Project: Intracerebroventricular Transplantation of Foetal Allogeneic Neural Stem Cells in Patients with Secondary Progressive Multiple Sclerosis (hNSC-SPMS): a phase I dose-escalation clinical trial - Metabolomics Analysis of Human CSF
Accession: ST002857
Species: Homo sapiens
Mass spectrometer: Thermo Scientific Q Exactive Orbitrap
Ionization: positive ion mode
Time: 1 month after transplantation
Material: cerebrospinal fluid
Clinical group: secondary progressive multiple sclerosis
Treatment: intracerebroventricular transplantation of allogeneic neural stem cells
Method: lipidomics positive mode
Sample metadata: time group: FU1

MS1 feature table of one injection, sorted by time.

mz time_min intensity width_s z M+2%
579.535 3.36 1.5e5 7 1 -
614.572 3.36 1.2e5 8 1 -
619.527 3.36 4.9e4 7 - -
221.099 3.36 3.6e4 48 - -
221.045 3.36 1.9e4 35 - -
203.034 3.38 2.1e4 31 - -
202.068 3.38 1.8e4 74 - -
568.567 3.40 4.5e4 8 - -
656.583 3.40 4.2e4 8 - -
601.487 3.40 3.3e4 27 1 -
597.011 3.40 2.8e4 57 - -
177.018 3.40 2.2e4 39 - -
265.143 3.40 1.9e4 31 - -
175.985 3.40 1.9e4 29 - -
266.120 3.40 1.8e4 17 - -
607.566 3.42 9.9e4 5 1 -
642.603 3.42 8.9e4 5 - -
219.065 3.42 4.2e4 46 - -
363.157 3.42 4.1e4 65 - -
738.592 3.42 2.9e4 26 - -
980.279 3.42 2.3e4 5 - -
342.308 3.42 2.1e4 18 - -
279.184 3.42 1.8e4 31 - -
647.459 3.45 7.2e4 7 - -
764.574 3.45 2.3e4 29 - -
277.169 3.45 1.8e4 25 - -
179.048 3.45 1.8e4 29 - -
1055.298 3.47 3.7e4 7 1 -
684.614 3.47 3.4e4 8 - -
1054.298 3.47 3.3e4 7 - -
1129.317 3.49 4.7e4 7 1 -
1128.316 3.49 3.6e4 10 - -
484.155 3.49 2.9e4 50 - -
496.421 3.49 1.7e4 85 - -
220.028 3.49 1.4e4 7 - -
660.614 3.51 1.2e5 14 1 -
239.076 3.51 3.3e4 26 - -
665.569 3.51 2.0e4 14 - -
457.154 3.51 2.0e4 33 - -
255.103 3.51 1.5e4 23 - -
153.102 3.51 1.4e4 33 - -
1202.335 3.53 3.1e4 7 1 -
203.063 3.53 2.8e4 42 - -
423.178 3.53 1.6e4 22 - -
727.682 3.55 7.9e4 21 - -
685.636 3.55 3.5e4 20 1 -
1278.354 3.55 3.3e4 10 - -
136.940 3.55 2.3e4 81 - -
202.969 3.58 6.1e4 50 - -
674.630 3.58 4.0e4 16 1 -
471.214 3.58 3.8e4 57 - -
218.943 3.58 3.1e4 42 - -
699.650 3.58 2.7e4 22 - -
468.390 3.58 1.9e4 91 - -
457.137 3.58 1.9e4 25 - -
156.042 3.58 1.9e4 38 - -
279.232 3.58 1.4e4 40 - -
316.920 3.60 2.8e4 39 - -
424.217 3.60 2.6e4 56 - -
657.605 3.60 2.2e4 10 - -
399.178 3.62 3.0e5 100 1 -
441.225 3.62 1.6e5 99 1 -
381.167 3.62 1.6e5 81 - -
769.674 3.62 1.3e5 17 1 23
768.708 3.62 5.2e4 7 1 -
728.684 3.62 4.6e4 20 1 -
805.713 3.62 3.7e4 12 1 -
628.959 3.62 3.1e4 89 - -
336.326 3.62 2.7e4 104 - -
197.029 3.62 1.5e4 12 - -
782.723 3.64 4.9e4 7 - -
804.711 3.64 4.4e4 14 - -
612.985 3.64 3.4e4 68 - -
964.739 3.64 2.7e4 7 1 -
531.272 3.64 2.4e4 64 - -
168.102 3.64 1.3e4 39 - -
796.739 3.66 8.1e4 7 1 -
810.754 3.66 7.1e4 7 1 -
822.754 3.66 3.1e4 12 - -
312.326 3.66 2.5e4 95 - -
559.494 3.66 2.5e4 73 - -
452.395 3.66 1.8e4 43 - -
551.503 3.66 1.6e4 8 - -
475.092 3.66 1.2e4 7 - -
284.972 3.68 1.8e5 53 - -
824.770 3.68 9.0e4 7 1 -
489.225 3.68 9.0e4 68 1 -
300.946 3.68 8.8e4 42 - -
530.982 3.68 7.9e4 52 - -
448.979 3.68 7.4e4 52 - -
546.956 3.68 6.2e4 50 - -
464.953 3.68 5.7e4 63 - -
433.005 3.68 5.6e4 64 - -
515.008 3.68 5.2e4 60 - -
850.785 3.68 3.7e4 7 - -
366.976 3.68 3.2e4 56 - -
480.927 3.68 2.4e4 48 - -
261.149 3.68 2.4e4 94 - -
694.987 3.68 2.4e4 44 - -
382.950 3.68 2.3e4 29 - -
453.225 3.68 2.1e4 68 - -
340.358 3.68 1.6e4 40 - -
644.933 3.68 1.6e4 33 - -
776.991 3.68 1.4e4 39 - -
902.816 3.71 4.7e4 9 1 -
382.171 3.71 3.8e4 65 - -
876.800 3.71 3.6e4 7 - -
838.786 3.71 3.4e4 10 - -
441.190 3.71 2.0e4 36 - -
679.014 3.71 1.6e4 35 - -
288.253 3.71 1.5e4 66 - -
968.770 3.73 5.6e4 7 1 -
852.801 3.73 3.8e4 10 1 -
492.405 3.73 2.5e4 87 - -
322.319 3.73 1.4e4 34 - -
460.128 3.73 1.2e4 8 - -
880.832 3.75 2.5e4 9 - -
186.149 3.75 1.3e4 17 - -
340.348 3.77 3.7e4 94 - -
792.964 3.77 1.5e4 26 - -
299.164 3.79 5.8e4 86 - -
660.353 3.79 5.4e4 79 - -
972.899 3.79 5.2e4 16 1 51
562.930 3.79 2.8e4 95 - -
794.447 3.79 1.6e4 35 - -
284.186 3.79 1.5e4 34 - -
285.242 3.79 1.3e4 18 - -
454.235 3.79 1.1e4 10 - -
937.861 3.81 9.3e4 17 1 38
448.269 3.81 7.1e4 81 - -
192.110 3.81 5.5e4 89 - -
720.410 3.81 3.0e4 82 - -
1286.186 3.81 1.4e4 17 - -
329.175 3.81 1.3e4 17 - -
316.321 3.84 2.8e4 56 - -
1116.996 3.84 2.1e4 13 1 -
575.105 3.84 1.7e4 33 - -
501.086 3.84 1.5e4 29 - -
227.083 3.86 2.2e4 72 - -
762.457 3.86 1.7e4 39 - -
220.170 3.88 1.3e4 23 - -
142.123 3.88 1.3e4 36 - -
703.403 3.88 9.8e3 9 - -
436.234 3.90 1.2e5 83 - -
341.175 3.90 7.6e4 87 - -
734.390 3.90 2.1e4 66 - -
1082.962 3.90 1.6e4 12 - -
245.186 3.90 1.1e4 9 - -
297.290 3.90 9.3e3 13 - -
493.259 3.92 2.4e4 78 - -
450.249 3.92 2.3e4 76 - -
559.132 3.92 1.2e4 16 - -
509.290 3.92 1.0e4 13 - -
160.133 3.92 9.0e3 8 - -
168.037 3.95 1.2e4 35 - -
257.267 3.97 1.7e5 87 - -
431.243 3.97 1.0e5 83 - -
252.167 3.97 4.0e4 96 - -
161.096 3.97 2.8e4 98 - -
467.243 3.97 2.5e4 77 - -
202.180 3.97 1.5e4 38 - -
449.149 3.97 1.5e4 39 - -
239.225 3.97 1.2e4 13 - -
241.173 3.97 1.2e4 25 - -
270.002 3.97 1.1e4 5 - -
716.379 3.99 1.2e4 22 - -
470.254 3.99 1.2e4 17 - -
1285.184 4.01 1.3e4 14 - -
131.163 4.03 1.2e4 27 - -
342.178 4.05 2.0e4 76 - -
540.447 4.05 1.2e4 17 - -
752.400 4.05 1.1e4 9 - -
703.404 4.05 1.1e4 10 - -
374.233 4.05 1.0e4 14 - -
424.363 4.05 8.4e3 7 - -
449.115 4.08 1.1e4 12 - -
211.194 4.08 1.1e4 8 - -
344.352 4.10 1.5e4 31 - -
527.320 4.12 6.1e4 83 - -
311.314 4.14 1.7e4 61 - -
498.249 4.14 1.4e4 20 - -
329.175 4.14 1.4e4 7 - -
604.326 4.14 1.0e4 14 - -
163.075 4.14 1.0e4 14 - -
394.180 4.16 4.2e4 83 - -
432.247 4.16 2.4e4 76 - -
285.242 4.16 1.1e4 12 - -
343.296 4.16 1.1e4 21 - -
413.232 4.18 2.7e4 90 - -
449.273 4.18 2.2e4 52 - -
634.453 4.18 1.2e4 33 - -
412.188 4.21 4.0e4 59 - -
419.207 4.21 1.9e4 72 - -
414.185 4.21 1.4e4 29 - -
163.063 4.21 1.2e4 12 - -
523.097 4.21 1.1e4 5 - -
205.004 4.23 4.6e4 79 - -
201.072 4.23 2.4e4 63 - -
160.046 4.25 4.7e4 52 - -
472.132 4.25 1.9e4 52 - -
669.222 4.25 1.3e4 25 - -
240.232 4.25 1.3e4 26 - -
187.144 4.25 1.1e4 17 - -
170.165 4.27 1.6e4 79 - -
424.363 4.27 1.6e4 29 - -
396.175 4.27 1.2e4 44 - -
401.196 4.29 1.7e4 64 - -
304.079 4.29 1.5e4 10 - -
161.041 4.29 1.4e4 53 - -
347.097 4.29 1.2e4 10 - -
454.235 4.29 1.2e4 8 - -
323.164 4.29 1.1e4 21 - -
574.317 4.31 5.1e4 83 1 -
526.282 4.31 2.3e4 81 - -
394.346 4.31 1.8e4 81 - -
181.170 4.31 1.3e4 10 - -
549.234 4.31 1.3e4 7 - -
241.173 4.31 1.2e4 13 - -
251.164 4.34 2.4e5 99 - -
225.196 4.34 4.5e4 125 - -
502.236 4.34 2.8e4 91 - -
433.108 4.34 2.8e4 42 - -
257.168 4.34 2.7e4 109 - -
387.180 4.34 1.8e4 66 - -
453.117 4.34 1.4e4 25 - -
595.202 4.34 1.4e4 10 - -
493.101 4.34 1.3e4 9 - -
348.099 4.34 1.3e4 21 - -
155.154 4.36 2.4e5 94 1 -
220.103 4.36 6.8e4 52 - -
462.161 4.36 5.9e4 52 - -
251.128 4.36 5.7e4 90 - -
266.120 4.36 1.4e4 9 - -
337.058 4.36 1.4e4 18 - -
497.154 4.36 1.3e4 25 - -
141.139 4.38 7.9e4 94 - -
437.139 4.38 6.3e4 53 1 -
477.189 4.38 5.8e4 61 1 -
170.154 4.38 3.6e4 94 - -
383.222 4.38 2.1e4 83 - -
184.057 4.38 1.9e4 38 - -
265.143 4.38 1.8e4 69 - -
198.185 4.38 1.6e4 72 - -
614.484 4.38 1.5e4 44 - -
520.185 4.38 1.4e4 25 - -
186.149 4.38 1.3e4 31 - -
169.170 4.40 1.9e5 92 - -
479.320 4.40 1.4e5 92 - -
435.142 4.40 1.4e5 55 - -
642.343 4.40 5.9e4 83 - -
441.176 4.40 4.0e4 47 - -
271.051 4.40 3.6e4 70 - -
203.093 4.40 3.2e4 42 - -
290.269 4.40 3.2e4 132 - -
204.020 4.40 2.3e4 76 - -
768.411 4.40 1.6e4 56 - -
644.933 4.40 1.4e4 16 - -
220.139 4.40 1.4e4 9 - -
721.507 4.40 1.2e4 7 - -
262.150 4.42 1.5e5 48 - -
130.159 4.42 1.1e5 103 - -
378.218 4.42 5.2e4 83 - -
417.132 4.42 3.3e4 53 - -
512.416 4.42 2.0e4 74 - -
351.001 4.42 1.3e4 20 - -
210.121 4.44 1.9e5 91 - -
420.246 4.44 9.1e4 87 - -
451.120 4.44 4.8e4 46 - -
173.096 4.44 4.1e4 95 - -
493.167 4.44 2.0e4 70 - -
302.305 4.44 1.8e4 70 - -
305.075 4.44 1.7e4 21 - -
187.144 4.44 1.3e4 21 - -
238.070 4.44 1.2e4 13 - -
345.099 4.47 5.5e4 42 - -
538.317 4.47 2.3e4 74 - -
710.962 4.47 2.3e4 43 - -
546.400 4.47 1.5e4 17 - -
556.442 4.47 1.4e4 55 - -
259.097 4.47 1.3e4 20 - -
343.296 4.47 1.2e4 14 - -
238.105 4.49 2.7e4 44 - -
401.232 4.49 2.3e4 74 - -
430.244 4.49 1.5e4 56 - -
248.051 4.49 1.3e4 42 - -
437.273 4.51 1.9e5 86 1 -
461.290 4.51 1.2e5 92 - -
290.082 4.51 6.4e4 65 - -
490.316 4.51 2.7e4 90 - -
210.084 4.51 2.5e4 103 - -
721.414 4.51 1.6e4 64 - -
517.211 4.51 1.5e4 25 - -
519.236 4.51 1.5e4 43 - -
285.118 4.51 1.4e4 39 - -
210.102 4.51 1.2e4 31 - -
478.281 4.53 5.0e4 82 - -
360.208 4.53 4.2e4 100 - -
470.135 4.53 2.6e4 49 - -
504.208 4.53 2.6e4 83 - -
661.358 4.53 2.4e4 69 - -
399.165 4.53 1.9e4 49 - -
419.128 4.53 1.8e4 43 - -
284.186 4.53 1.6e4 21 - -
444.150 4.53 1.5e4 47 - -
347.096 4.53 1.3e4 12 - -
493.101 4.53 1.3e4 10 - -
373.080 4.53 1.2e4 13 - -
311.314 4.53 1.2e4 12 - -
549.235 4.53 1.2e4 17 - -
248.035 4.55 2.9e4 76 - -
170.173 4.55 2.3e4 77 - -
313.143 4.55 2.2e4 100 - -
525.189 4.57 3.8e4 55 1 -
226.180 4.57 3.6e4 96 - -
419.226 4.57 3.5e4 87 - -
430.259 4.57 3.2e4 103 - -
702.400 4.57 3.1e4 85 - -
263.152 4.57 2.5e4 44 - -
473.290 4.57 2.2e4 73 - -
794.447 4.57 1.4e4 21 - -
505.198 4.57 1.4e4 10 - -
526.317 4.60 1.7e5 91 - -
419.262 4.60 1.3e5 96 1 -
184.189 4.60 5.9e4 91 - -
462.294 4.60 4.0e4 83 - -
228.020 4.60 3.6e4 78 - -
442.178 4.60 1.7e4 43 - -
614.484 4.60 1.6e4 12 - -
300.168 4.60 1.6e4 17 - -
193.007 4.60 1.5e4 26 - -
467.262 4.62 1.1e5 87 1 -
198.205 4.62 8.5e4 95 - -
480.323 4.62 2.8e4 87 - -
643.346 4.62 2.5e4 82 - -
397.142 4.62 2.3e4 33 - -
415.152 4.62 2.1e4 70 - -
679.014 4.62 1.6e4 29 - -
439.189 4.62 1.4e4 8 - -
245.186 4.62 1.2e4 10 - -
485.273 4.64 2.1e5 86 1 -
274.274 4.64 6.0e4 100 - -
479.185 4.64 2.9e4 48 - -
457.199 4.64 1.8e4 29 - -
421.250 4.64 1.8e4 64 - -
379.130 4.64 1.7e4 76 - -
131.163 4.64 1.2e4 9 - -
220.139 4.64 1.1e4 8 - -
184.170 4.66 2.9e4 99 - -
212.037 4.66 1.7e4 40 - -
247.051 4.68 1.6e5 72 - -
135.080 4.68 1.1e5 90 - -
437.238 4.68 3.2e4 56 - -
501.233 4.68 3.0e4 51 - -
200.165 4.68 2.4e4 91 - -
463.163 4.68 2.3e4 44 - -
527.186 4.68 1.9e4 60 - -
540.447 4.68 1.2e4 8 - -
418.222 4.70 1.5e5 89 - -
570.458 4.70 2.0e4 87 - -
225.209 4.70 2.0e4 60 - -
452.123 4.70 1.4e4 46 - -
634.453 4.70 1.3e4 7 - -
167.154 4.73 6.2e4 158 - -
478.139 4.73 3.3e4 40 - -
678.364 4.73 3.2e4 82 1 -
239.101 4.73 2.9e4 40 - -
230.248 4.73 2.9e4 134 - -
459.187 4.75 1.0e5 46 1 -
236.073 4.75 5.3e4 29 - -
209.201 4.75 4.1e4 140 - -
255.103 4.75 3.0e4 30 - -
224.098 4.75 1.8e4 42 - -
517.212 4.75 1.6e4 7 - -
279.148 4.77 2.7e5 5 1 -
218.070 4.77 1.6e5 35 - -
319.055 4.77 1.6e5 5 - -
175.064 4.77 1.6e5 5 - -
140.002 4.77 1.5e5 6 - -
235.122 4.77 1.5e5 5 - -
159.033 4.77 1.5e5 6 - -
301.045 4.77 1.5e5 5 - -
218.107 4.77 1.3e5 6 - -
303.078 4.77 1.3e5 5 - -
237.138 4.77 1.2e5 6 - -
342.071 4.77 1.1e5 5 - -
241.086 4.77 1.1e5 6 - -
237.101 4.77 1.0e5 9 - -
326.094 4.77 1.0e5 5 - -
177.080 4.77 1.0e5 6 - -
146.154 4.77 8.6e4 49 - -
158.049 4.77 8.0e4 6 - -
217.111 4.77 7.7e4 5 - -
260.154 4.77 7.3e4 6 - -
204.090 4.77 6.8e4 43 - -
216.091 4.77 6.4e4 6 - -
249.254 4.77 6.3e4 6 - -
475.165 4.77 6.3e4 12 - -
277.169 4.77 5.7e4 6 - -
321.080 4.77 5.4e4 5 - -
195.054 4.77 5.1e4 8 - -
